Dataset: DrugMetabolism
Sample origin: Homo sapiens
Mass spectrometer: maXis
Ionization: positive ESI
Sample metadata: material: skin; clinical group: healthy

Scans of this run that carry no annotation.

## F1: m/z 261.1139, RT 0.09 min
158.9679 5
163.0715 6
192.0625 6
213.8676 6
245.9780 6
259.3238 6
261.1106 100

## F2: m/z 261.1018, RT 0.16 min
122.0946 64
131.0350 100
217.0748 48
219.9526 88
236.9447 40
243.9285 48
249.9222 83

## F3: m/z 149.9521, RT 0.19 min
105.0305 100
110.0069 21
129.0211 25
132.0806 26
146.0215 15

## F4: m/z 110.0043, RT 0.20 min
81.0273 10
82.0099 69
83.0113 5
86.9883 100
87.9862 10
96.0044 6
96.9855 18
98.0121 5
100.0207 82
101.0231 17
103.9988 6
105.0003 84
105.9991 9
110.0024 56

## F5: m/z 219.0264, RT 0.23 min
104.1153 5
130.9903 5
146.9886 6
148.0037 6
152.0198 5
158.9914 7
164.0323 5
168.0429 9
180.0249 6
185.0259 6
200.0415 22
201.0554 7
207.0178 5
219.0257 100

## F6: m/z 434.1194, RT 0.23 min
85.0247 15
90.0513 60
156.0723 14
200.0471 32
246.0144 14
264.0783 17
272.0646 56
291.0384 16
300.0391 15
345.1003 25
353.0939 100
355.0956 13
365.1083 24
434.1213 45

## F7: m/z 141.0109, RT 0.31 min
90.9446 22
93.0444 16
96.0619 15
97.0621 14
106.0249 14
114.0028 16
114.0209 22
122.0209 17
122.0394 100
123.0399 27
124.0349 50
127.0157 48
128.0044 19
139.0439 45

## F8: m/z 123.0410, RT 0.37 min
95.0276 6
95.0454 31
96.0521 6
123.0423 100

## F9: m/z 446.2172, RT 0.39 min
86.0917 16
132.0991 100
133.1050 5
149.0568 10
152.0542 3
217.2149 2

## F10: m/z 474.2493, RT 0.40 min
86.0906 23
87.0956 4
111.9479 4
127.0345 4
132.0989 100
133.1035 6
163.0742 32
287.1073 4
311.0222 4
321.0798 5
340.0687 4
341.1426 4
364.2451 5
400.0609 4

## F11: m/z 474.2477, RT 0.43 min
86.0912 26
88.0347 6
132.0982 100
133.0482 7
133.1001 6
134.0431 6
159.0800 7
163.0722 38
176.0462 7
288.0895 6
337.1057 12
349.4069 6
430.9713 7
455.0955 6

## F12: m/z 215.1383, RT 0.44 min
86.0909 8
124.9877 11
143.0519 8
154.9935 13
168.0646 5
184.0365 9
186.9915 8
188.1203 6
209.9824 9
215.1404 100

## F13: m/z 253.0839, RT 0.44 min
138.0930 7
139.0472 15
143.0876 10
149.0589 5
162.0872 6
174.0323 9
183.0645 5
192.1108 6
209.0921 5
216.1456 13
231.9307 5
233.9277 5
235.0731 7
253.0841 100

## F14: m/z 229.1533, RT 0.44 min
111.9638 6
120.0628 5
133.0978 6
134.0397 5
142.0808 7
146.9612 6
149.0572 18
159.9680 8
163.9436 6
166.0509 6
178.0523 5
186.9527 6
204.9764 7
229.1535 100

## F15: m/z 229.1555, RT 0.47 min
83.0421 5
123.9398 6
134.0195 6
142.0795 6
144.9558 11
153.0903 6
163.9377 5
184.0600 18
186.9612 8
202.9642 6
205.0517 7
207.9681 5
225.0355 5
229.1527 100

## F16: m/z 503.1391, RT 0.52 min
173.0064 6
177.0107 7
178.0266 12
245.0029 8
249.0763 7
271.0807 8
283.0231 6
304.1391 9
341.0809 17
343.1811 8
386.9961 7
396.1076 8
405.1218 6
503.1391 100

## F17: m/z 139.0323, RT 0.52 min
81.0307 5
112.9367 6
121.0362 35
122.9874 7
124.9899 7
129.9748 5
139.0339 100

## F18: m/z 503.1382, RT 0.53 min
171.0775 8
177.0084 6
268.9499 6
304.9893 6
317.1311 6
318.9988 6
324.0942 8
334.1180 8
337.0892 6
341.0796 24
342.0879 6
385.0851 6
500.6983 6
503.1374 100

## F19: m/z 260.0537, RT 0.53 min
84.0401 34
127.0376 46
142.9357 36
154.9943 38
173.0132 51
177.0075 45
191.0156 30
199.0951 100
207.0193 34
214.0253 39
218.9852 42
219.0204 43
233.9735 34
237.9906 51

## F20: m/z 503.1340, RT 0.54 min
76.0341 5
180.0281 5
303.0863 6
324.1541 5
335.0087 5
335.1649 7
340.0680 5
340.1049 9
341.0905 22
351.9833 5
399.1586 5
407.0081 6
468.0647 5
503.1368 100

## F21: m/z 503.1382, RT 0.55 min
163.0803 4
190.1443 4
259.0847 3
263.9378 4
298.1894 3
325.0847 6
326.9471 3
341.0851 15
345.0408 5
365.0032 5
372.0204 3
423.1223 3
442.0629 4
503.1372 100

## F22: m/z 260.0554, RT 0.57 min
84.0436 54
99.0390 40
113.0316 47
155.0172 25
183.1414 26
197.0414 27
199.0951 29
207.1278 32
215.0341 28
220.9733 23
226.0741 29
230.0708 31
238.0256 24
260.0539 100

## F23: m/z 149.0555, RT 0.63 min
84.9539 5
103.0520 11
105.0296 21
120.0801 3
121.0585 6
126.0241 4
131.0479 10
131.9969 5
149.0576 100

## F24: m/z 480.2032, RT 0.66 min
120.0772 31
149.0553 8
166.0828 100
167.0906 22
168.0888 4
233.0787 4
267.1560 4
310.1205 6
337.1045 8
337.9748 5
339.1094 4
375.1139 5
414.0181 4
477.7386 4

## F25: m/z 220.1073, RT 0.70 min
82.0613 9
95.0554 8
132.0713 3
132.1036 11
135.0853 3
173.0096 5
173.1298 5
174.1345 3
175.0810 6
176.1167 100
177.1181 12
201.1200 5
208.0386 4
220.1058 23

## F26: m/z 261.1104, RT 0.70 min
86.0933 8
127.0720 6
130.0450 8
157.9521 7
160.0757 10
166.0856 7
176.0996 6
184.0858 11
206.9162 13
215.0603 14
226.1523 7
231.0604 8
233.0126 7
261.1108 100

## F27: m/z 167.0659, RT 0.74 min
84.9537 17
105.0306 7
119.0338 8
120.0809 40
121.0833 5
122.1029 5
125.9835 8
128.9494 5
143.9943 15
149.0157 6
150.0510 6
161.0272 9
167.0660 100

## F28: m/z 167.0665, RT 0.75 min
84.9559 13
88.9622 7
105.0275 11
120.0775 13
121.0430 4
125.9840 15
129.0002 6
141.0879 5
141.9564 4
143.9871 12
151.0242 4
162.0036 9
167.0672 100

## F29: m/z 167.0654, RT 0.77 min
84.9551 8
89.0526 5
103.0559 3
105.0271 4
120.0748 15
125.9865 11
126.9871 4
131.0386 4
143.0465 4
144.9610 3
145.0185 4
150.0601 3
161.9985 4
167.0667 100

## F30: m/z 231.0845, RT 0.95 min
99.1131 20
105.0284 12
142.9658 27
173.0595 14
179.0048 20
191.9720 15
194.9386 22
211.9114 14
231.0837 100

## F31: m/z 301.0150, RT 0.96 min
131.0583 5
169.0603 6
186.0762 10
186.0927 13
212.9913 5
221.0589 100
223.0549 27
252.9964 5
266.8787 5
283.0240 5
283.1560 5
286.0166 7
299.0882 5
301.0142 13

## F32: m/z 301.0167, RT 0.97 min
179.0420 3
185.0822 9
186.0873 18
204.0288 10
206.0208 3
221.0593 100
222.0616 8
222.0882 4
223.0561 16
223.1081 3
237.8867 3
270.0647 4
291.0709 3
301.0195 11

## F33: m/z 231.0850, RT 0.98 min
105.0289 17
131.9766 14
136.9286 19
136.9796 28
159.9676 17
165.8990 15
172.8834 18
194.9888 19
195.0522 12
198.0150 12
231.0841 100

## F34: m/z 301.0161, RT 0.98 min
157.0806 4
185.0816 10
186.0877 23
187.0950 4
204.0357 4
205.0411 4
207.9836 3
221.0593 100
221.0929 6
222.0602 11
223.0563 21
257.2396 3
283.0146 3
301.0166 13

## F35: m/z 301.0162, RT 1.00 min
157.0802 8
166.0852 2
186.0900 15
187.0959 3
200.1033 2
204.0300 5
221.0600 100
222.0619 12
223.0487 13
301.0134 12

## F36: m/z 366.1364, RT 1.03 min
131.0007 11
157.0821 7
159.0323 10
187.0688 9
202.0525 8
206.0271 7
223.9865 13
233.0802 60
243.0944 10
244.0815 10
247.0500 8
264.0431 9
305.8539 8
366.1393 100

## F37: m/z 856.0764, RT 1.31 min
149.0587 8
223.0966 12
233.0777 85
235.0561 100
235.0876 14
236.0588 30
470.6917 8
473.8680 8
523.0280 10
622.0356 7
644.0142 71
659.3953 12
692.8073 9
698.4677 15

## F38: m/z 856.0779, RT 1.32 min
233.0787 62
235.0262 6
235.0585 100
360.9465 4
375.9657 4
542.0704 5
614.5337 4
622.0291 5
644.0110 55
645.0124 24
652.8002 4
661.9897 5
725.2123 4
779.3705 4

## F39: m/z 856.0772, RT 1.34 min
233.0763 27
234.0865 10
235.0571 100
236.0590 10
253.0047 3
273.8451 4
595.0815 3
615.7544 3
644.0115 33
644.1376 5
645.0088 7
654.3209 4
705.6633 3
769.9340 3

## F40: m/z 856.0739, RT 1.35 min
194.0482 3
233.0805 30
234.0803 9
235.0128 5
235.0574 100
236.0571 14
289.0032 4
370.9657 4
380.1334 4
554.9617 4
644.0128 54
645.0098 13
654.0533 5
675.3852 4

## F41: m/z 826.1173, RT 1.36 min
188.0146 3
188.0692 16
189.0707 2
205.0960 22
206.1027 6
211.0511 2
349.9658 2
432.5176 2
516.3617 3
591.0786 3
622.0303 100
623.0322 11
624.0400 3
645.8898 2

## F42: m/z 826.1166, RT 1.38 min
188.0703 17
205.0951 29
206.0941 6
515.8919 2
540.0055 2
579.4882 2
622.0283 100
623.0336 16
624.0002 2

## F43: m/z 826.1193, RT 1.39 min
159.0936 2
188.0694 21
189.0744 3
205.0948 20
206.1040 5
407.4030 3
540.0085 4
550.8085 3
622.0303 100
623.0416 20
624.0423 5
644.0344 3
671.0676 2
809.9544 2

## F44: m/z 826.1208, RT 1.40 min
188.0487 3
188.0694 8
205.0971 24
206.1013 2
207.0628 3
354.8913 2
455.9937 2
540.0134 2
622.0289 100
623.0386 10
624.0398 4
644.0142 3
686.0259 2

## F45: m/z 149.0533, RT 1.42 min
105.0304 100
118.9404 18
124.9836 20
131.9997 16
138.9799 17

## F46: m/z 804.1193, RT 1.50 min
179.0659 4
181.0867 7
183.0972 100
184.1021 23
305.1126 3
422.9405 6
424.5011 5
436.9897 3
480.8308 3
563.9041 4
614.0250 3
622.0173 5
644.0044 13
695.8387 4

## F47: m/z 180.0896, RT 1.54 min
83.0459 6
102.9687 5
126.0517 4
127.0001 3
143.1069 4
144.0638 4
158.0426 7
160.0862 7
171.0860 100
171.1167 7
175.0225 4
180.0892 30

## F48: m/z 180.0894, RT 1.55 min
98.9424 8
116.0675 6
125.0926 7
138.0979 6
143.1079 13
146.9558 5
154.9962 5
159.0321 6
161.0614 6
162.0784 20
168.0648 5
171.0839 100
173.0839 8
180.0905 75

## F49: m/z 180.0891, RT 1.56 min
79.0470 5
83.0445 4
125.0949 3
141.9566 3
144.0591 6
151.0254 4
151.0457 4
161.0551 5
162.0793 6
163.9731 3
171.0847 100
172.0891 6
177.0130 3
180.0891 84

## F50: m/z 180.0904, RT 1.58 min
107.0817 3
118.0418 8
125.0936 6
127.0062 6
142.0620 5
143.1043 5
147.0296 3
151.0503 3
157.9762 4
162.0819 13
171.0833 100
172.0856 4
173.0785 6
180.0890 69

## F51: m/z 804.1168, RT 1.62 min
143.1011 3
183.0981 100
184.1022 11
444.9960 2
644.0082 15
674.0067 2

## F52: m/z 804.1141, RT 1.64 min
183.0981 100
184.1022 14
301.1057 3
335.9860 5
465.3523 3
565.9598 4
622.4959 3
635.5009 3
643.9515 4
644.0155 12
667.6655 3
671.9355 3
683.9397 4
705.9848 4

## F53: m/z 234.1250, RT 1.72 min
81.0688 13
96.0792 17
113.9617 31
130.9379 14
163.1230 16
190.1122 12
190.1355 100
191.1381 15
207.0287 9
207.0417 13

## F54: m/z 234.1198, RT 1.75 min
105.0287 22
135.9366 14
146.0928 19
183.0179 18
186.9396 15
190.1365 100
191.0190 16
191.1331 16
192.9797 16
196.9800 26
198.0975 22
209.9535 18
209.9731 17
211.9387 33

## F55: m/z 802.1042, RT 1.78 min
181.0810 100
182.0895 14
183.0976 66
303.0923 6
386.0802 7
446.4572 7
540.3377 7
546.7042 6
591.1571 7
602.8542 6
603.7904 7
604.8777 6
644.0089 27
644.4803 8

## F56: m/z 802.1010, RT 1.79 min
80.9442 5
155.0324 5
181.0838 100
182.0839 6
183.0980 36
285.0620 5
404.8452 4
489.5878 5
497.4030 5
574.6965 5
584.4079 5
644.0125 12
683.2079 6
705.9913 4

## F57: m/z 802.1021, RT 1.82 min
157.0851 4
181.0827 100
182.0844 17
183.0956 9
233.0898 5
383.0918 7
421.9801 6
541.9877 5
568.0320 8
571.2847 5
622.0356 5
638.3835 5
644.0085 10
666.7120 4

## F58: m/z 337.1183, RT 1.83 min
177.0460 8
181.0567 10
181.0817 100
182.0906 24
183.0974 15
233.0725 18
237.9711 8
255.8494 8
257.8764 7
262.0622 7
295.1201 7
297.0836 9
299.0438 8
318.3820 9

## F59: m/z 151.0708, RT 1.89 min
99.0014 8
104.0049 6
104.0379 8
106.0336 11
128.0148 6
130.9646 10
151.0690 100

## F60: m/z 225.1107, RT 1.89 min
143.0760 10
156.9729 10
159.9461 11
183.0922 8
195.0347 7
201.0237 6
202.9408 11
210.0227 8
215.0572 11
220.9990 6
225.1120 100
